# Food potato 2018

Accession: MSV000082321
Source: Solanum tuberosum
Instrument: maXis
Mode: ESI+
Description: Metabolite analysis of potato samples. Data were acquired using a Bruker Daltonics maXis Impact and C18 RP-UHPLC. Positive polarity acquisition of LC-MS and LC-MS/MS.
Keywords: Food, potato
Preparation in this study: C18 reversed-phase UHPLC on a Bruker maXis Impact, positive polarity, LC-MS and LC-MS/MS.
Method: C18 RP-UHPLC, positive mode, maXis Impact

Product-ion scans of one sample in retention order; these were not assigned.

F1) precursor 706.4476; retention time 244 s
m/z (Th)	706.4473
Abundance	1.00

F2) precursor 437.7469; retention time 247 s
m/z (Th)	71.0489	85.0291	98.0950	111.0472	127.0373	129.0547	147.0656	398.3395	399.3431	400.3506	437.7417
Abundance	0.04	0.13	0.04	0.04	0.02	0.09	0.03	1.00	0.34	0.06	0.09

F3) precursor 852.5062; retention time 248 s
m/z (Th)	850.4913	852.5058
Abundance	0.01	1.00

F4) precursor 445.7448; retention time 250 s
m/z (Th)	85.0280	129.0512	398.3400	399.3442	445.7410
Abundance	0.08	0.04	1.00	0.20	0.19

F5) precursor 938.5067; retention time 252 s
m/z (Th)	380.3288	894.5157	895.5183	896.5192	936.4930	938.5052
Abundance	0.01	0.04	0.02	0.01	0.01	1.00

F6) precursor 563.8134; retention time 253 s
m/z (Th)	84.0796	86.0978	120.0798	129.1005	136.0762	151.1079	165.1612	189.1628	201.1210	207.1717	217.1336	218.1502	219.1524	225.1787	245.1273	247.1416	344.1929	452.2953	478.3017	491.2589	560.3907	561.3940
Abundance	0.05	0.04	0.07	0.12	0.04	0.03	0.02	0.04	0.03	0.10	0.05	0.04	0.04	0.02	0.04	0.03	0.07	0.02	0.03	0.03	0.85	1.00

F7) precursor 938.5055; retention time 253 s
m/z (Th)	380.3300	894.5156	895.5206	896.5226	938.5057
Abundance	0.01	0.06	0.03	0.01	1.00

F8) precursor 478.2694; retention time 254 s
m/z (Th)	111.0435	120.0806	129.0524	129.1017	136.0749	181.0999	215.0534	217.1313	245.1297	359.1467	380.3335	398.3392	399.3476	400.3566
Abundance	0.24	0.16	0.29	0.13	0.09	0.05	0.10	0.09	0.13	0.06	0.12	1.00	0.33	0.07

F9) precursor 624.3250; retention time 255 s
m/z (Th)	393.9685	475.9916	477.9851	540.0029	558.0125	622.0256
Abundance	0.02	0.02	0.03	0.10	0.04	1.00

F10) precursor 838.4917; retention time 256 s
m/z (Th)	86.0953	129.1018	147.0458	167.0325	213.1624	838.4908
Abundance	0.01	0.02	0.01	0.01	0.01	1.00

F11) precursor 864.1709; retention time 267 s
m/z (Th)	70.0665	84.0820	86.0981	113.0697	116.0706	120.0785	129.1019	136.0750	143.1168	157.0941	187.1434	217.1324	273.1182	831.7630	835.1791	859.9801	861.1596	864.1653
Abundance	0.27	0.20	0.31	0.16	1.00	0.38	0.37	0.46	0.34	0.13	0.45	0.18	0.14	0.13	0.14	0.15	0.18	0.19

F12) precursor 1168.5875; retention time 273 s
m/z (Th)	147.1127	228.1326	260.1962	315.1298	357.1771	373.2785	487.3209	542.2518	655.3361	673.3850	674.3882	772.4562	773.4546	900.5109	901.5147	999.5838	1000.5825	1009.9665	1075.4928	1112.6653	1140.0065	1168.5841
Abundance	0.16	0.53	0.22	0.18	0.31	0.20	0.24	0.40	0.23	1.00	0.32	0.58	0.24	0.81	0.33	0.60	0.36	0.22	0.19	0.33	0.23	0.50
